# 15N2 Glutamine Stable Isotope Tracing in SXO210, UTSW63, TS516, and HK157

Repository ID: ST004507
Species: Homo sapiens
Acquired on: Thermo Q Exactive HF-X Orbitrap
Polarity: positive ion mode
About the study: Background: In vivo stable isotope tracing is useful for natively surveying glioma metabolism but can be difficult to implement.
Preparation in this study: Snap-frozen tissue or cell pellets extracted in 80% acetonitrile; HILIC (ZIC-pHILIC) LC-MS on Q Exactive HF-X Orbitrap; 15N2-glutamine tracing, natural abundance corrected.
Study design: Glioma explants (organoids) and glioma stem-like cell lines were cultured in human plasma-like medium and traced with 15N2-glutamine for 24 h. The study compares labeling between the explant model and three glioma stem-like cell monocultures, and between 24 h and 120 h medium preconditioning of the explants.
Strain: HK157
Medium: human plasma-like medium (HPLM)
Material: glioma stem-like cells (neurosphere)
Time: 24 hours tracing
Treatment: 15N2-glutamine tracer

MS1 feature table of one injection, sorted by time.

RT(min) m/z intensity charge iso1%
5.70 171.125 6.6e4 - -
5.70 206.027 6.0e4 - -
5.70 170.088 5.2e4 - -
5.70 77.622 3.4e4 - -
5.70 77.565 2.6e4 - -
5.72 242.099 2.2e5 - -
5.72 357.087 8.7e4 - -
5.72 102.034 8.7e4 - -
5.72 169.133 6.7e4 - -
5.72 170.169 6.5e4 - -
5.72 202.107 6.2e4 - -
5.72 208.117 6.0e4 - -
5.72 280.054 5.7e4 - -
5.72 395.042 5.3e4 - -
5.72 146.018 4.9e4 - -
5.72 93.021 3.4e4 - -
5.72 225.042 2.3e4 - -
5.74 200.893 1.1e5 - -
5.74 264.081 6.2e4 - -
5.74 213.159 4.0e4 - -
5.74 372.828 3.9e4 - -
5.74 74.108 2.9e4 - -
5.76 245.094 8.0e4 - -
5.76 117.102 7.8e4 - -
5.76 168.945 6.5e4 - -
5.76 306.857 6.1e4 - -
5.76 87.092 3.6e4 - -
5.76 227.084 3.4e4 - -
5.76 74.084 2.4e4 - -
5.78 170.132 7.2e4 - -
5.78 311.133 3.0e4 - -
5.78 282.896 2.9e4 - -
5.79 170.134 5.9e4 - -
5.79 75.100 5.0e4 - -
5.81 157.169 2.9e5 - -
5.81 304.898 2.2e4 - -
5.83 164.091 4.4e4 - -
5.85 353.114 4.6e4 - -
5.85 245.935 3.2e4 - -
5.85 148.993 2.9e4 - -
5.87 187.057 5.7e4 - -
5.87 132.104 2.5e4 - -
5.87 203.031 2.4e4 - -
5.87 407.807 2.3e4 - -
5.89 224.891 7.7e4 - -
5.89 163.933 5.8e4 - -
5.89 188.091 5.4e4 - -
5.89 248.910 5.3e4 - -
5.89 319.053 4.2e4 - -
5.89 325.842 4.0e4 - -
5.89 96.044 3.7e4 - -
5.89 269.896 3.6e4 - -
5.89 122.096 3.5e4 - -
5.89 333.887 2.8e4 - -
5.89 232.936 2.4e4 - -
5.89 345.883 2.2e4 - -
5.89 225.028 2.2e4 - -
5.91 157.169 3.5e5 - -
5.91 248.148 1.9e5 - -
5.91 208.917 1.1e5 - -
5.91 293.894 9.8e4 - -
5.91 309.868 9.7e4 - -
5.91 101.107 8.4e4 - -
5.91 192.944 7.6e4 - -
5.91 394.845 4.4e4 - -
5.91 184.002 4.4e4 - -
5.91 189.969 4.1e4 - -
5.91 378.872 4.0e4 - -
5.91 264.884 3.8e4 - -
5.91 330.855 3.5e4 - -
5.91 349.861 3.5e4 - -
5.91 170.124 2.9e4 - -
5.91 168.025 2.7e4 - -
5.91 420.004 2.7e4 - -
5.91 367.827 2.3e4 - -
5.91 261.909 2.3e4 - -
5.91 399.858 2.3e4 - -
5.91 229.962 2.1e4 - -
5.93 141.912 4.8e4 - -
5.93 277.920 4.1e4 - -
5.93 266.876 3.5e4 - -
5.93 240.865 2.4e4 - -
5.93 335.027 2.4e4 - -
5.93 290.920 2.4e4 - -
5.93 314.881 2.2e4 - -
5.95 139.097 9.4e4 - -
5.95 205.943 5.7e4 - -
5.95 370.847 3.1e4 - -
5.95 354.873 3.0e4 - -
5.95 126.970 2.6e4 - -
5.97 285.870 3.2e4 - -
5.97 179.906 2.8e4 - -
5.97 265.955 2.6e4 - -
5.97 111.039 2.2e4 - -
5.97 327.881 2.2e4 - -
5.99 351.841 3.3e4 - -
5.99 335.868 2.8e4 - -
6.03 144.959 2.7e4 - -
6.05 104.107 1.5e5 - -
6.05 247.003 8.2e4 - -
6.05 266.073 7.9e4 - -
6.05 188.175 2.9e4 - -
6.05 144.930 2.9e4 - -
6.05 412.820 2.6e4 - -
6.07 244.092 4.6e4 - -
6.07 282.047 4.1e4 - -
6.07 322.831 3.9e4 - -
6.07 139.111 2.7e4 - -
6.07 242.877 2.6e4 - -
6.07 178.035 2.5e4 - -
6.07 419.313 2.2e4 - -
6.07 276.879 2.2e4 - -
6.09 162.899 1.7e5 - -
6.09 152.056 5.7e4 - -
6.11 157.169 2.9e5 1 11
6.11 265.034 1.3e5 - -
6.11 118.065 5.9e4 - -
6.11 144.080 5.1e4 - -
6.11 200.175 4.5e4 - -
6.11 132.080 2.4e4 - -
6.11 290.268 2.4e4 - -
6.11 195.122 2.4e4 - -
6.11 109.101 2.4e4 - -
6.11 224.087 2.3e4 - -
6.11 287.016 2.2e4 - -
6.11 368.941 2.1e4 - -
6.13 249.060 1.8e5 1 11
6.13 146.059 7.2e4 - -
6.13 190.012 5.4e4 - -
6.13 760.582 2.3e4 - -
6.13 161.164 2.1e4 - -
6.15 292.990 4.7e4 - -
6.15 269.098 4.3e4 - -
6.15 217.005 4.3e4 - -
6.15 159.091 4.1e4 - -
6.15 281.008 3.8e4 - -
6.15 296.932 3.4e4 - -
6.15 174.038 2.9e4 - -
6.15 156.984 2.9e4 - -
6.15 166.950 2.5e4 - -
6.15 216.992 2.5e4 - -
6.15 200.022 2.2e4 - -
6.17 135.002 3.5e5 - -
6.17 114.055 1.7e5 - -
6.17 150.976 9.7e4 - -
6.17 277.013 4.1e4 - -
6.17 194.022 3.4e4 - -
6.17 195.011 3.2e4 - -
6.17 188.932 2.8e4 - -
6.17 236.037 2.8e4 - -
6.19 133.031 1.6e5 - -
6.19 172.958 4.3e4 - -
6.19 308.964 3.7e4 - -
6.19 252.015 3.1e4 - -
6.19 223.128 2.7e4 - -
6.19 201.052 2.6e4 - -
6.21 304.898 2.8e4 - -
6.23 94.929 3.4e5 - -
6.23 190.071 2.4e4 - -
6.23 250.948 2.4e4 - -
6.23 220.970 2.2e4 - -
6.24 178.873 3.6e4 - -
6.24 118.118 3.5e4 - -
6.24 318.946 3.3e4 - -
6.24 286.995 2.2e4 - -
6.26 168.945 9.1e4 - -
6.26 335.104 5.6e4 - -
6.26 329.005 5.1e4 - -
6.26 282.895 3.3e4 - -
6.28 118.124 1.1e5 - -
6.28 282.838 6.7e4 - -
6.28 266.922 5.5e4 - -
6.28 302.915 2.9e4 - -
6.28 360.955 2.6e4 - -
6.28 101.115 2.4e4 - -
6.28 879.710 2.2e4 - -
6.30 79.989 2.9e5 - -
6.30 129.102 2.5e5 - -
6.30 222.004 1.3e5 - -
6.30 356.854 3.9e4 - -
6.30 302.973 3.1e4 - -
6.30 89.107 2.8e4 - -
6.30 268.863 2.6e4 - -
6.30 206.066 2.6e4 - -
6.30 324.906 2.3e4 - -
6.32 250.891 1.6e5 - -
6.32 290.882 7.5e4 - -
6.32 162.129 4.1e4 - -
6.32 274.909 4.0e4 - -
6.32 332.893 3.2e4 - -
6.32 340.880 2.9e4 - -
6.32 228.231 2.9e4 - -
6.32 218.942 2.7e4 - -
6.32 364.841 2.6e4 - -
6.32 324.823 2.3e4 - -
6.34 120.966 1.8e5 - -
6.34 184.919 1.5e5 - -
6.34 348.867 5.7e4 - -
6.34 260.905 5.7e4 - -
6.34 316.079 4.7e4 - -
6.34 391.070 4.6e4 - -
6.34 133.133 4.1e4 - -
6.34 159.112 3.2e4 - -
6.34 138.938 3.1e4 - -
6.34 226.987 2.9e4 - -
6.34 84.911 2.6e4 - -
6.34 308.849 2.5e4 - -
6.34 165.090 2.3e4 - -
6.34 282.887 2.3e4 - -
6.36 136.940 1.9e5 - -
6.36 266.864 1.7e5 - -
6.36 90.091 1.3e5 - -
6.36 375.097 1.2e5 - -
6.36 118.099 1.2e5 - -
6.36 306.856 9.6e4 - -
6.36 118.147 9.4e4 - -
6.36 186.995 7.6e4 - -
6.36 234.917 5.5e4 - -
6.36 118.116 4.7e4 - -
6.36 160.042 4.0e4 - -
6.36 244.931 3.6e4 - -
6.36 419.061 3.1e4 - -
6.36 338.805 2.2e4 - -
6.38 262.981 1.7e5 - -
6.38 200.893 1.4e5 - -
6.38 118.125 1.1e5 - -
6.38 309.125 1.0e5 - -
6.38 105.042 9.1e4 - -
6.38 185.164 6.0e4 - -
6.38 372.828 5.3e4 - -
6.38 435.034 4.9e4 - -
6.38 118.119 4.9e4 - -
6.38 118.130 4.2e4 - -
6.38 118.127 3.5e4 - -
6.38 150.026 3.1e4 - -
6.38 245.935 2.3e4 - -
6.38 111.039 2.2e4 - -
6.40 118.099 1.1e5 - -
6.40 413.052 6.0e4 - -
6.40 344.980 6.0e4 - -
6.40 388.802 3.9e4 - -
6.40 112.978 3.8e4 - -
6.40 338.883 3.5e4 - -
6.40 144.895 2.6e4 - -
6.40 342.908 2.5e4 - -
6.42 206.027 5.9e4 - -
6.42 177.987 5.4e4 - -
6.42 397.078 5.2e4 - -
6.46 162.013 1.1e5 - -
6.46 284.097 5.0e4 - -
6.48 163.053 5.7e4 - -
6.48 96.927 4.9e4 - -
6.48 187.126 4.2e4 - -
6.48 242.961 3.4e4 - -
6.50 214.038 1.4e5 - -
6.50 306.079 1.4e5 - -
6.50 152.056 1.2e5 - -
6.50 124.024 1.2e5 - -
6.50 255.064 1.1e5 - -
6.50 242.036 1.1e5 - -
6.50 224.838 1.1e5 - -
6.50 156.113 9.9e4 - -
6.50 117.102 9.3e4 - -
6.50 239.087 8.4e4 - -
6.50 261.069 7.8e4 - -
6.50 434.990 5.6e4 - -
6.50 260.985 5.2e4 - -
6.50 403.909 4.5e4 - -
6.50 125.070 4.4e4 - -
6.52 194.117 3.0e5 - -
6.52 297.078 2.8e5 - -
6.52 191.981 2.5e5 - -
6.52 200.026 2.2e5 - -
6.52 251.053 1.8e5 - -
6.52 337.071 1.4e5 - -
6.52 162.049 1.1e5 - -
6.52 185.058 8.6e4 - -
6.52 128.070 6.7e4 - -
6.52 98.060 6.3e4 - -
6.52 130.050 5.7e4 - -
6.52 281.971 5.5e4 - -
6.52 115.743 5.4e4 - -
6.52 102.034 5.4e4 - -
6.52 80.954 5.2e4 - -
6.52 302.045 4.6e4 - -
6.52 77.621 3.8e4 - -
6.52 140.068 3.3e4 - -
6.52 175.045 2.8e4 - -
6.52 195.031 2.7e4 - -
6.54 71.068 2.6e5 - -
6.54 216.000 2.5e5 - -
6.54 138.052 1.9e5 - -
6.54 313.052 1.9e5 - -
6.54 110.071 1.5e5 - -
6.54 157.097 9.9e4 - -
6.54 220.042 9.3e4 - -
6.54 277.046 9.3e4 - -
6.54 258.010 9.0e4 - -
6.54 332.088 8.6e4 - -
6.54 114.055 8.3e4 - -
6.54 131.129 7.3e4 - -
6.54 94.045 7.1e4 - -
6.54 321.963 7.0e4 - -
6.54 252.169 6.3e4 - -
6.54 106.086 6.1e4 - -
6.54 146.081 5.2e4 - -
6.54 419.016 5.1e4 - -
6.54 77.632 4.5e4 - -
6.54 337.937 4.3e4 - -
6.54 233.966 4.1e4 - -
6.54 77.575 4.0e4 - -
6.54 130.086 3.4e4 - -
6.56 114.073 1.9e5 - -
6.56 224.840 1.8e5 - -
6.56 223.063 1.2e5 - -
6.56 252.048 1.1e5 - -
6.56 231.974 7.3e4 - -
6.56 188.091 5.8e4 - -
6.56 87.091 5.5e4 - -
6.56 300.859 4.5e4 - -
6.56 136.112 3.2e4 - -
6.58 116.065 1.5e5 - -
6.58 354.168 6.7e4 - -
6.59 125.107 4.5e4 - -
6.61 73.076 6.7e4 - -
6.61 211.969 2.3e4 - -
6.63 301.040 7.3e4 - -
6.63 420.980 5.4e4 - -
6.63 89.034 5.4e4 - -
6.63 189.073 5.0e4 - -
6.63 324.095 4.8e4 - -
6.63 213.159 3.8e4 - -
6.63 448.115 3.8e4 - -
6.63 109.076 3.0e4 - -
6.65 381.045 1.1e5 - -
6.65 129.065 7.9e4 - -
6.65 341.027 5.7e4 - -
6.65 397.019 3.2e4 - -
6.67 253.043 1.9e5 - -
6.67 365.072 1.5e5 - -
6.67 136.021 9.8e4 - -
6.67 184.144 9.8e4 - -
6.67 336.998 9.7e4 - -
6.67 781.245 8.2e4 - -
6.67 405.006 8.2e4 - -
6.67 240.102 5.7e4 - -
6.67 146.165 5.1e4 - -
6.67 378.983 4.0e4 - -
6.67 644.099 3.4e4 - -
6.67 235.080 3.2e4 - -
6.67 393.171 2.7e4 - -
6.67 92.057 2.6e4 - -
6.67 482.955 2.4e4 - -
6.69 559.122 3.6e5 1 17
6.69 543.148 3.0e5 1 22
6.69 298.153 2.7e5 1 26
6.69 537.141 2.0e5 - -
6.69 515.159 1.6e5 - -
6.69 302.113 1.2e5 - -
6.69 759.264 1.1e5 - -
6.69 575.096 1.0e5 - -
6.69 224.838 9.1e4 - -
6.69 819.201 7.7e4 - -
6.69 581.104 7.2e4 - -
6.69 389.032 7.2e4 - -
6.69 343.076 7.1e4 - -
6.69 803.227 6.9e4 - -
6.69 737.281 6.7e4 - -
6.69 472.175 6.5e4 - -
6.69 797.219 6.4e4 - -
6.69 565.130 6.3e4 - -
6.69 385.151 5.6e4 - -
6.69 84.080 5.5e4 - -
6.69 270.147 4.2e4 - -
6.69 510.129 4.1e4 - -
6.69 515.148 4.0e4 - -
6.69 262.085 3.7e4 - -
6.69 269.098 3.6e4 - -
6.69 381.037 3.5e4 - -
6.69 274.273 3.3e4 - -
6.69 116.106 2.6e4 - -
6.71 318.078 1.4e5 - -
6.71 321.024 1.2e5 - -
6.71 323.061 1.1e5 - -
6.71 257.185 9.8e4 - -
6.71 222.054 9.6e4 - -
6.71 359.055 8.7e4 - -
6.71 98.975 8.6e4 - -
6.71 248.058 7.8e4 - -
6.71 339.035 7.7e4 - -
6.71 384.020 7.5e4 - -
6.71 375.029 6.2e4 - -
6.71 426.988 6.0e4 - -
6.71 368.046 5.6e4 - -
6.71 403.027 5.3e4 - -
6.71 399.993 4.9e4 - -
6.71 463.035 3.7e4 - -
6.71 381.033 3.5e4 - -
6.71 123.084 3.5e4 - -
6.71 328.160 3.3e4 - -
